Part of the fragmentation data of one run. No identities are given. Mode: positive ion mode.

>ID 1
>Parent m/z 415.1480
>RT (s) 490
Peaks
77.0392: 38
83.0833: 40
109.0273: 36
172.9593: 35
192.1418: 38
198.0654: 47
201.0993: 36
207.0706: 73
237.1222: 100
243.1743: 38
249.0781: 38
261.0577: 96
273.1409: 50
287.1243: 42
288.2045: 38
288.2348: 46
303.0954: 62
303.2363: 67
313.1814: 47
351.1870: 36
352.1698: 36
371.2614: 47

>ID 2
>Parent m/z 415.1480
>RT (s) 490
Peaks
81.0677: 23
119.0835: 43
160.0280: 34
163.0771: 21
165.0823: 21
167.0667: 22
200.0663: 21
213.0612: 21
217.0852: 23
219.1394: 27
257.0406: 25
280.2607: 24
295.1884: 29
317.1220: 33
333.1666: 44
358.1517: 41
372.1515: 24
374.2146: 100
375.2236: 23
377.2393: 22
398.2538: 47
400.3138: 31

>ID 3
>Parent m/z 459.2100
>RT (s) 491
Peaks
127.0736: 26
129.0776: 44
140.0820: 28
183.1010: 41
184.1071: 40
184.1350: 43
223.1410: 100
231.0966: 27
236.0802: 25
259.0419: 29
274.2182: 25
294.1741: 36
297.0991: 26
317.1338: 29
329.1210: 31
332.1606: 30
361.2598: 27
415.2801: 31
418.1922: 28
419.0932: 28
419.1378: 48
433.2192: 27

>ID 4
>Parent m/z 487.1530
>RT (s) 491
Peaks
100.1151: 55
101.0622: 60
114.0940: 45
149.0289: 51
191.0933: 100
236.1472: 44
240.1037: 71
257.1907: 44
277.1062: 45
279.1020: 76
292.9774: 98
321.1381: 78
321.1603: 49
368.2108: 71
405.2171: 56
405.2469: 44
413.0882: 45
415.2437: 65
423.2559: 58
428.2469: 47
446.1634: 47
446.2054: 49

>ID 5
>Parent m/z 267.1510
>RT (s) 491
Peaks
81.0682: 29
84.9683: 25
85.0627: 24
97.0706: 21
105.0757: 39
107.0915: 20
109.1070: 28
135.1213: 27
150.0349: 26
163.1517: 36
167.0695: 27
169.1110: 21
171.1051: 25
210.1289: 76
211.1412: 20
218.2041: 100
225.1297: 45
239.0876: 22
239.1319: 30
250.0775: 27
250.1626: 44
253.1128: 30

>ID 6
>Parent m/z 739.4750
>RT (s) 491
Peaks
89.0669: 1
189.0616: 1
209.1410: 2
214.1299: 1
227.0986: 1
279.1843: 2
336.2007: 4
377.1349: 2
401.1816: 1
409.1869: 1
412.1650: 2
440.1177: 2
467.1893: 1
516.2541: 2
524.5801: 1
535.0536: 2
542.7663: 1
592.2842: 2
624.3973: 1
699.3810: 2
706.3755: 2
739.4839: 100

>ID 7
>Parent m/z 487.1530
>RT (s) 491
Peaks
95.0845: 41
112.1140: 69
122.9457: 60
187.1088: 48
194.0854: 59
247.0947: 40
263.1039: 45
264.1149: 78
265.1117: 88
285.1624: 47
303.0849: 40
306.1399: 45
313.0776: 40
331.0985: 45
342.1531: 57
355.7119: 41
406.0928: 69
429.2735: 40
444.2399: 71
447.2131: 40
460.3249: 53
469.3309: 100

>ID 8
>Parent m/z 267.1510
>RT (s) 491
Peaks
91.0239: 25
110.1083: 23
123.1198: 49
133.1056: 44
139.0018: 22
148.1250: 42
151.1075: 23
167.0787: 26
171.1029: 40
172.1221: 37
178.0823: 53
179.0915: 25
186.0910: 26
198.0613: 25
217.1991: 24
224.1448: 62
249.0766: 23
249.1059: 40
250.0796: 22
250.0945: 100
251.0668: 31
252.1809: 45

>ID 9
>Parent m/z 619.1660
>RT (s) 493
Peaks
149.0235: 17
149.0326: 7
157.0871: 4
165.0324: 6
189.0490: 9
207.0589: 6
207.0700: 5
238.1869: 7
247.1062: 6
297.0382: 4
335.2307: 6
355.0816: 28
355.0974: 13
356.0911: 5
413.1258: 100
414.1292: 33
510.1453: 6
601.3193: 5

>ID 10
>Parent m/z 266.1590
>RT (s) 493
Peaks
56.9719: 24
69.0184: 20
93.0726: 50
95.0827: 30
95.0938: 31
99.0285: 28
119.0827: 44
121.1064: 50
123.0153: 21
128.1110: 20
137.1325: 23
138.0546: 20
139.9768: 22
161.0064: 25
177.1746: 31
197.1365: 32
207.0293: 25
209.0551: 21
217.2026: 54
224.1422: 46
243.1360: 22
250.0856: 100

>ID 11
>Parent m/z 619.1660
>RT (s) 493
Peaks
149.0224: 7
189.0567: 15
207.0635: 13
207.0708: 5
325.1600: 5
332.8982: 4
355.0834: 39
397.2262: 6
413.1235: 100
414.1216: 26
414.1348: 9
471.1656: 7
527.2909: 5
579.7480: 5
601.2614: 6

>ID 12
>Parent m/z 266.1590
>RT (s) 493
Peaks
79.0572: 70
105.0714: 55
120.0981: 54
121.1062: 70
133.9212: 54
138.1015: 38
142.0293: 81
162.0707: 45
163.1510: 82
166.1000: 100
168.0521: 36
184.1120: 68
184.8843: 50
208.1163: 81
211.1181: 47
217.1971: 53
224.1413: 61
234.1125: 86
236.1303: 45
249.0771: 56
249.1281: 49
250.0749: 67

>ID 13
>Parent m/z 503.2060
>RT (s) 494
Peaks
127.0363: 35
132.1066: 43
195.1034: 36
207.0654: 37
235.1354: 35
257.1697: 35
257.1799: 41
265.1022: 74
265.1180: 43
279.1460: 35
304.1508: 37
314.7928: 33
322.0739: 73
376.1751: 34
377.2524: 50
380.1270: 35
403.1881: 40
421.2158: 36
437.1932: 45
462.1946: 100
485.3507: 39
503.2038: 92

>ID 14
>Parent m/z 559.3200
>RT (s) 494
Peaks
149.0208: 70
157.0282: 100
175.1547: 53
198.1353: 51
253.1143: 79
255.0839: 93
291.1533: 58
291.2030: 81
313.1762: 74
317.2027: 95
387.1178: 56
397.2103: 65
421.1483: 88
440.2533: 51
453.1846: 60
460.0985: 56
481.2526: 67
497.2603: 56
516.3500: 95
518.2386: 81
542.2382: 91
543.3332: 67

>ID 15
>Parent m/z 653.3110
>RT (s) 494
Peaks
149.0242: 12
207.0663: 39
265.1063: 23
311.1284: 10
348.8521: 15
370.2310: 14
406.1569: 12
413.1180: 48
413.1351: 100
416.3383: 9
421.1682: 16
437.2806: 12
471.1609: 25
471.1799: 13
519.1812: 11
536.0179: 11
555.2792: 13
590.7845: 27
618.3095: 10
631.8795: 14
635.2909: 12
645.3889: 11

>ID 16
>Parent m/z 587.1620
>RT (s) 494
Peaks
157.0480: 23
157.0551: 20
199.0997: 22
207.0694: 52
222.0766: 15
225.1220: 23
235.1484: 25
247.0945: 42
247.1108: 18
250.1434: 16
277.0688: 15
287.1175: 16
291.1720: 25
344.8628: 18
355.0952: 20
395.1150: 18
413.1229: 100
414.1336: 42
516.1279: 25
516.2634: 16
529.2599: 23
552.3704: 15

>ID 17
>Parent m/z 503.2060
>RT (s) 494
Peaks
110.0756: 40
126.1329: 27
155.0528: 34
207.0625: 70
211.1777: 63
257.1793: 32
265.1097: 88
279.1593: 100
283.2471: 24
291.3432: 24
303.1988: 46
309.1178: 28
363.1206: 50
379.1241: 51
380.1458: 29
383.1367: 26
393.1351: 25
404.0772: 51
451.2126: 24
462.1920: 42
467.0979: 33
486.2595: 37

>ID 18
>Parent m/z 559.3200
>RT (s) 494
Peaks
159.0457: 13
207.0599: 13
217.0818: 8
222.9914: 8
250.1841: 9
265.0959: 13
377.2111: 7
382.1502: 22
385.1458: 15
418.2682: 7
428.2295: 7
428.2634: 7
433.1611: 16
439.3329: 10
439.3461: 7
443.2225: 8
458.2901: 11
498.3467: 8
500.2630: 10
513.2745: 9
541.3771: 10
559.3229: 100

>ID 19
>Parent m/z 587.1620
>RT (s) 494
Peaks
157.0519: 68
189.0551: 61
191.0756: 41
207.0648: 100
229.0429: 44
247.0960: 67
266.1120: 32
297.0575: 34
297.1529: 41
305.2185: 34
355.0843: 44
355.0996: 51
370.0880: 53
387.2162: 28
413.1311: 49
413.1499: 29
414.1340: 52
513.2319: 40
533.0648: 35
538.2733: 39
541.1953: 28
545.5527: 35

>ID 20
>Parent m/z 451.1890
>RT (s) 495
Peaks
59.0505: 36
95.0887: 36
97.0691: 33
191.1141: 44
205.1253: 37
211.1153: 40
237.1191: 52
241.0894: 63
265.0717: 44
281.2583: 79
327.2104: 35
328.0862: 43
352.2714: 59
352.2982: 42
391.3393: 61
405.2740: 53
409.1302: 41
409.2556: 57
411.0920: 100
411.1828: 54
411.1973: 79
415.2708: 46

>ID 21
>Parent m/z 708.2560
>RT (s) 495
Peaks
180.1002: 2
207.0604: 4
296.1517: 2
297.1620: 2
321.1985: 4
346.1691: 2
346.2352: 3
378.3004: 4
461.6651: 3
480.8784: 3
563.3096: 2
592.8736: 4
603.3242: 2
609.1555: 9
610.1483: 3
618.3136: 2
630.4451: 3
662.0993: 3
667.2505: 3
672.3423: 3
690.4589: 3
708.2643: 100

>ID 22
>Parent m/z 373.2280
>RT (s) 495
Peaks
60.0463: 29
69.0746: 70
73.0462: 52
81.0711: 15
91.0617: 19
98.9854: 18
143.0821: 15
150.9809: 19
154.1265: 41
159.0826: 17
175.0866: 16
209.1728: 17
222.1513: 37
262.1584: 29
267.0004: 100
268.0073: 19
269.1280: 18
272.1356: 21
286.1412: 17
286.8051: 18
292.0560: 22
330.2194: 17

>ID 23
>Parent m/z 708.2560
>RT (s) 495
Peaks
145.1103: 3
185.0773: 2
229.0470: 3
265.1140: 4
346.2209: 3
377.0889: 2
425.2817: 2
433.6761: 2
448.7480: 2
484.1766: 6
537.1809: 3
546.3674: 2
581.3159: 2
595.3045: 2
607.3448: 3
609.1541: 12
609.1808: 5
627.9859: 2
647.3550: 5
650.3655: 2
686.6974: 2
708.2628: 100

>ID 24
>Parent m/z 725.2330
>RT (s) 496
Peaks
149.0274: 51
207.0634: 75
207.0750: 46
215.1052: 61
228.1602: 42
330.1561: 53
363.1138: 81
368.2625: 46
400.1317: 46
424.6767: 53
495.3543: 67
501.1727: 68
511.1653: 46
520.2941: 67
609.3251: 51
614.1714: 100
626.1490: 47
631.6187: 68
645.2888: 58
658.1455: 67
679.2665: 44
685.0439: 53

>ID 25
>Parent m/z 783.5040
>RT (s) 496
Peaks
207.0578: 3
236.1666: 3
258.1516: 4
283.1759: 3
287.1097: 4
350.2413: 3
377.2526: 3
384.3138: 3
393.2544: 6
394.1842: 3
413.3323: 6
500.2050: 4
555.3478: 4
621.9707: 5
634.3410: 5
654.1843: 4
668.2291: 4
683.9624: 5
692.8696: 3
737.3354: 3
770.7453: 3
783.4980: 100

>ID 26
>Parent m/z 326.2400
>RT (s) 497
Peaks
81.0701: 4
83.0835: 6
93.0700: 5
100.1091: 6
105.0708: 6
107.0852: 4
108.0894: 5
111.0884: 6
121.1080: 4
124.1088: 4
124.1150: 9
135.1244: 8
138.1306: 11
163.1469: 17
163.1559: 5
180.1755: 100
181.1777: 23
192.0864: 4
198.1864: 4
208.1733: 76
239.0953: 6
280.2727: 4

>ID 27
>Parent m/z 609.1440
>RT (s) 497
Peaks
85.0327: 29
122.1059: 17
171.0042: 16
207.0636: 28
207.0748: 20
227.1242: 16
229.0607: 21
231.1135: 20
239.1583: 26
296.3293: 34
307.1418: 18
313.1348: 17
348.9769: 16
487.2600: 22
511.1660: 17
519.2086: 18
537.2914: 38
570.2626: 21
579.7642: 23
597.5275: 22
600.8101: 17
609.1430: 100

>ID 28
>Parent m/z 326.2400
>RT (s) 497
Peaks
81.0714: 7
83.0875: 11
95.0841: 10
95.0915: 9
97.1057: 15
98.0954: 14
100.1143: 29
110.0967: 8
111.0807: 6
121.1052: 9
123.1208: 8
124.1113: 7
135.1255: 6
138.1288: 16
163.1476: 13
180.1745: 96
181.1784: 12
181.1951: 15
190.1621: 7
208.1732: 100
209.1848: 15
310.2582: 8

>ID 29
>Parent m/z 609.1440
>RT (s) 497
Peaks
110.0386: 27
113.0836: 41
208.0753: 24
229.0487: 100
229.0622: 43
265.1155: 26
265.1557: 31
304.7570: 44
331.2393: 24
352.1814: 25
372.1217: 29
403.9584: 28
406.1300: 24
432.7065: 25
464.0163: 29
468.2552: 32
504.9574: 29
511.0682: 60
528.2087: 24
581.3236: 46
590.3276: 66
595.2950: 23

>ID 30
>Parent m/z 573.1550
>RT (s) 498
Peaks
100.1189: 15
123.9439: 30
150.0301: 18
150.1023: 15
207.0605: 15
229.0418: 47
229.0531: 100
230.0582: 17
263.0244: 16
293.1155: 17
348.2204: 15
357.0823: 15
366.2961: 15
395.0725: 23
407.1409: 48
426.2403: 22
452.2085: 24
470.1255: 30
475.2285: 23
492.2704: 16
511.3174: 22
542.4023: 23

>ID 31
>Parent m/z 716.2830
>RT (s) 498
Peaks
121.0382: 4
133.0846: 3
149.0252: 3
152.1168: 3
207.0785: 3
331.2403: 5
343.1401: 3
379.1960: 4
417.8833: 3
457.0802: 3
562.1068: 7
572.3457: 4
612.0510: 3
638.8038: 3
671.2313: 4
679.2341: 3
681.3756: 4
699.2958: 3
706.4457: 3
707.3248: 3
708.3741: 3
716.2916: 100

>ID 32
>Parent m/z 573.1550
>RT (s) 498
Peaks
140.0752: 31
195.1532: 21
207.0708: 22
213.1528: 29
229.0475: 100
230.0612: 29
249.1623: 30
269.0940: 27
294.1308: 32
298.1524: 19
331.1940: 19
335.2196: 27
385.1551: 33
396.0851: 19
407.1530: 18
414.2537: 48
420.2223: 21
435.6664: 22
442.9305: 21
467.3001: 32
499.7926: 19
519.9451: 22

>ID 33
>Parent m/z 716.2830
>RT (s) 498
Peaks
98.1043: 3
147.1083: 4
207.0683: 4
229.0513: 4
249.1197: 3
283.1744: 2
371.0558: 3
385.1434: 3
397.0143: 3
426.0198: 2
485.1352: 3
493.1644: 4
614.3911: 3
616.2022: 3
630.2922: 3
643.2326: 3
653.3453: 3
654.3452: 2
675.2004: 3
676.1569: 3
697.3051: 3
716.2864: 100

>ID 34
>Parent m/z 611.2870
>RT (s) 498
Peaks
147.0586: 69
147.1196: 62
216.0960: 60
238.1826: 67
242.1801: 57
293.2271: 93
295.1692: 62
296.8635: 57
315.1332: 60
321.2054: 67
331.1163: 79
371.2167: 62
381.2041: 83
393.0913: 57
409.2727: 71
417.2188: 67
432.7110: 62
440.9344: 60
502.6721: 60
528.5873: 100
529.1533: 57
597.3192: 64

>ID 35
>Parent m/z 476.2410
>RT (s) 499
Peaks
100.1110: 8
105.0736: 8
124.1111: 12
149.0287: 43
152.1069: 100
152.1148: 31
207.0655: 76
223.1290: 10
252.1905: 13
252.2008: 25
274.1537: 8
278.0075: 12
289.1607: 12
296.2246: 8
376.2260: 8
394.1238: 16
395.0936: 8
395.1142: 10
395.1614: 10
396.1142: 8
450.2459: 8
450.2678: 17

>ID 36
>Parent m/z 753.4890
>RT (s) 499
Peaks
250.2322: 3
286.0708: 6
316.1656: 3
320.0667: 5
411.2200: 11
415.8696: 4
425.3286: 4
433.7454: 4
455.1004: 3
458.2353: 3
469.9099: 3
507.2826: 3
581.6163: 16
603.7340: 6
616.3884: 4
636.6326: 3
663.1718: 3
667.1904: 4
708.8033: 5
709.1660: 3
735.3875: 3
753.4955: 100

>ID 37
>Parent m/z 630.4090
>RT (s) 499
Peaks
131.0759: 100
142.0834: 19
203.1025: 29
251.1559: 20
257.1386: 24
265.0954: 30
343.1417: 26
363.1434: 22
364.2527: 20
425.1861: 27
432.2372: 21
441.2688: 33
482.3141: 36
483.1061: 20
507.1800: 25
531.1444: 19
572.2018: 21
577.3638: 22
587.3158: 36
599.3248: 19
610.2773: 26
616.7119: 25

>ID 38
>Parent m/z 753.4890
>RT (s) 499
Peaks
223.1819: 100
283.1816: 40
332.1921: 36
359.1239: 90
369.0149: 63
385.0775: 40
397.6956: 48
490.0669: 39
530.2201: 40
543.4208: 98
567.2158: 97
578.1719: 40
614.0725: 48
671.9011: 67
671.9594: 58
672.9983: 39
687.5060: 39
690.2965: 39
712.3502: 57
737.3884: 40
737.8034: 82
740.0049: 42

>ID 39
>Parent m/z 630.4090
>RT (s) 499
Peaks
117.0965: 68
131.0727: 70
149.0362: 67
179.1074: 39
234.1820: 44
247.1591: 39
272.1609: 58
349.1965: 74
358.3013: 76
369.0016: 39
391.2052: 52
403.0961: 61
403.1131: 73
409.2373: 41
419.1836: 74
424.1581: 44
465.2718: 42
515.2710: 45
517.2857: 50
543.0969: 56
573.2070: 39
590.1598: 100

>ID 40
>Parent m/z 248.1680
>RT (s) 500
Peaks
96.0905: 75
105.0709: 49
111.0434: 43
119.0838: 41
119.0975: 46
121.1031: 52
122.0782: 51
122.0847: 39
124.0678: 57
124.0781: 44
132.0865: 44
135.1127: 59
146.9739: 43
177.1638: 46
180.0846: 54
190.0081: 49
193.0593: 48
202.0955: 85
230.1212: 98
230.1973: 38
232.1123: 64
246.1284: 100

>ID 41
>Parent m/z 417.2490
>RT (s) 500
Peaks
111.1209: 25
123.0165: 18
160.0052: 18
161.0706: 20
161.1397: 23
194.0844: 27
207.0754: 31
209.1063: 18
211.0892: 27
219.0396: 23
235.0971: 20
240.1271: 33
249.1562: 28
250.1000: 19
267.1618: 17
292.1835: 40
292.1966: 100
318.1838: 18
339.0315: 19
353.8527: 29
401.2405: 29
403.1947: 19

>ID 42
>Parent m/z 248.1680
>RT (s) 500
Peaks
82.0754: 19
84.9557: 16
87.0199: 16
91.0487: 18
112.0817: 18
114.0942: 22
121.1087: 29
123.0175: 62
124.0829: 22
124.0959: 100
133.0033: 22
133.1033: 49
146.1008: 19
147.1148: 21
161.1318: 22
163.1085: 21
176.1069: 28
202.1124: 26
207.1140: 18
229.1047: 34
233.1185: 20
234.1584: 20

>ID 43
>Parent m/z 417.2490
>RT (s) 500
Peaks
100.0392: 28
145.0672: 40
147.1270: 63
149.0294: 17
165.0694: 40
172.1314: 38
179.9954: 22
193.1143: 42
211.0908: 38
211.1009: 22
222.1596: 21
237.0959: 19
240.1127: 32
245.2217: 47
292.1942: 100
303.1732: 20
311.1808: 17
318.2047: 18
331.1574: 31
334.8510: 17
371.1006: 28
400.2217: 29

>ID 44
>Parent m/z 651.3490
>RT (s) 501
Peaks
137.1042: 50
145.0999: 32
149.0221: 46
170.1714: 25
207.0694: 100
208.0680: 34
221.1513: 27
265.1138: 63
271.1116: 26
279.0961: 51
307.1355: 30
400.2099: 28
413.1315: 46
429.1234: 28
450.2293: 35
477.1729: 28
485.1395: 29
529.0442: 32
605.2954: 33
606.3453: 28
611.8404: 47
651.3526: 29

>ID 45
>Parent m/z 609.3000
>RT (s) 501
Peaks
127.0237: 23
149.0194: 18
177.0976: 31
202.0596: 18
207.0672: 27
275.1408: 26
307.1240: 24
335.1964: 18
364.2237: 21
383.2653: 21
439.1617: 20
441.1464: 24
477.2166: 21
477.2346: 43
496.2249: 36
506.3087: 30
512.1806: 36
563.2399: 20
568.2646: 21
569.1246: 21
580.8184: 34
609.2991: 100

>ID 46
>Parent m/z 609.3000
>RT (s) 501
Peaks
97.0695: 30
133.0904: 33
183.0661: 39
228.0764: 33
229.0500: 100
241.2089: 76
265.1221: 33
289.0853: 32
307.6695: 34
311.0965: 57
327.1766: 33
330.1500: 30
339.1080: 50
353.1449: 67
477.2690: 32
495.2162: 43
522.1486: 32
524.1237: 38
547.1887: 32
551.1653: 32
579.2718: 33
592.3195: 47

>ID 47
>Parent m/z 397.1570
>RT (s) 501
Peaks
97.0718: 15
138.0943: 13
166.1684: 16
200.1250: 18
207.0668: 34
207.1152: 16
249.1893: 30
266.2455: 32
267.1379: 13
281.1037: 47
281.1174: 13
285.1075: 11
295.1153: 100
305.1595: 22
315.1544: 13
315.2159: 16
322.3033: 13
326.1442: 10
341.1220: 56
341.1359: 28
357.2028: 18
362.1903: 10

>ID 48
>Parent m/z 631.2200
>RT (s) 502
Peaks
132.0829: 36
187.1449: 11
207.0645: 13
229.1422: 12
249.1121: 9
251.1207: 9
311.1276: 100
312.1420: 20
327.1698: 66
343.1307: 40
343.2144: 17
344.1379: 20
403.1043: 44
404.1072: 11
422.1343: 10
439.2709: 9
439.2943: 9
442.1691: 9
504.6929: 9
510.0107: 12
591.3401: 28
614.3215: 11

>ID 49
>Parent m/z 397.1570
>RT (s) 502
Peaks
81.0699: 12
127.1175: 24
135.0816: 16
144.0644: 13
167.1423: 22
167.1541: 29
168.1425: 16
190.0975: 13
205.1028: 16
207.0598: 17
214.1293: 13
221.1440: 29
231.1345: 13
266.2528: 88
267.1227: 17
281.0987: 45
285.0704: 18
295.1141: 70
330.9977: 13
341.1258: 100
342.1212: 41
357.2010: 17

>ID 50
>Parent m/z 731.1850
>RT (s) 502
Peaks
88.0733: 28
144.0844: 40
173.1134: 43
266.1614: 36
267.1561: 24
355.1292: 31
364.6617: 33
427.2016: 27
467.2333: 100
479.1581: 24
498.7789: 44
504.0251: 30
513.1456: 34
548.4329: 28
570.7678: 47
597.9893: 47
614.1389: 26
617.2216: 28
650.4594: 42
690.3169: 59
691.2827: 39
695.4504: 24

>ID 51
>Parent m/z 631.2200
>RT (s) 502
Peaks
125.1040: 11
150.0319: 10
189.0649: 11
219.1404: 11
306.1046: 9
311.1291: 27
327.1630: 19
343.0710: 10
343.1308: 100
353.1480: 9
374.1343: 11
394.2133: 9
403.0983: 27
403.1164: 29
417.1592: 14
457.1887: 11
464.2671: 16
506.7396: 8
533.3935: 12
552.4280: 9
591.3198: 11
631.2205: 33

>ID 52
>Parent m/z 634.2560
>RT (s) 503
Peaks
207.0671: 31
207.0748: 24
246.0737: 13
256.8669: 30
256.8777: 29
261.1285: 13
295.1626: 14
309.1128: 17
337.1458: 28
338.1750: 13
345.0794: 13
394.1103: 24
425.0641: 100
425.2533: 13
491.2659: 17
498.1739: 13
510.3293: 46
512.9590: 27
588.3940: 25
593.2185: 22
593.2498: 97
617.2087: 17

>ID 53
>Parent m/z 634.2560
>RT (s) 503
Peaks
182.1169: 12
207.0681: 34
265.1730: 15
320.2064: 29
327.1075: 22
344.1480: 32
389.2074: 25
391.2130: 21
392.0431: 20
405.1871: 13
425.0573: 100
472.3817: 13
487.2598: 27
493.1502: 18
505.3264: 20
535.2303: 27
537.9448: 14
548.3947: 15
551.2878: 15
571.3271: 19
593.2524: 98
594.2557: 61

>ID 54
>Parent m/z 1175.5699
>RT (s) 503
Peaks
599.2676: 14
599.2894: 16
600.2665: 22
675.1709: 16
813.1227: 11
880.5294: 22
887.3741: 25
887.4147: 100
887.4441: 32
888.4467: 15
892.3966: 11
892.4255: 12
910.4794: 21
911.2523: 12
911.3840: 18
935.6192: 10
963.7545: 12
968.3798: 14
997.7828: 11
999.3624: 11
1041.8916: 11
1085.5027: 18

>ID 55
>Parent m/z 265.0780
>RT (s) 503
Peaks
80.0618: 4
81.0703: 5
81.0768: 4
121.0251: 19
121.0361: 5
121.1121: 6
133.0324: 4
149.0247: 100
150.0336: 10
161.1398: 4
163.0550: 5
207.0628: 10
207.0726: 9
209.1036: 7
219.1244: 4
222.1290: 6
223.9787: 8

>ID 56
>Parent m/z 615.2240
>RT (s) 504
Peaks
132.0829: 4
150.0681: 6
233.1739: 5
267.1354: 6
311.1176: 9
311.1292: 12
327.1007: 100
327.1120: 32
328.1051: 18
364.1140: 5
428.2504: 5
433.1613: 6
487.2828: 4
534.2922: 5
597.2211: 4
597.2734: 9

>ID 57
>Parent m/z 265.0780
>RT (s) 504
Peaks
83.0531: 8
95.0878: 9
103.0569: 7
105.0322: 7
105.0717: 15
115.0585: 11
121.0284: 24
121.0356: 11
137.1036: 10
148.0392: 9
149.0217: 84
149.0291: 100
152.0749: 8
160.0719: 9
171.1144: 10
177.0831: 9
178.1323: 6
194.0957: 8
209.0833: 6
223.1342: 7
236.1529: 7
250.1059: 8

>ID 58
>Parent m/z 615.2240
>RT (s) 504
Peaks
311.1349: 13
327.1026: 100
328.1057: 14
533.2919: 7
597.3376: 4

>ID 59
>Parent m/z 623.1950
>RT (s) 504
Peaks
149.0258: 13
171.1115: 7
207.0642: 15
229.0510: 37
229.1381: 4
229.1477: 4
230.0540: 5
230.0622: 5
251.1278: 12
311.1309: 6
395.0767: 100
396.0732: 14
396.0909: 8
435.1046: 14
436.1038: 6
457.1868: 6
606.4067: 4

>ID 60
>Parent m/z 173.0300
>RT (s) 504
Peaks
77.0368: 19
77.0475: 30
78.0450: 4
90.9777: 5
91.0527: 6
105.0353: 100
115.0545: 10
116.0548: 5
117.0663: 13
117.0744: 8
129.0662: 7
130.0833: 5
132.0522: 8
137.1026: 5
141.0750: 4
143.0902: 8
157.0718: 7
157.0954: 5
158.0982: 9
159.1042: 7
159.1103: 5

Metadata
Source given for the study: cover crops
Preparation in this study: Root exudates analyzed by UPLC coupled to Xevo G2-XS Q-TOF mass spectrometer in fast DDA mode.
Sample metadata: material: root exudate
Title: CoverCrop RootExudates LCMS/MS DDA
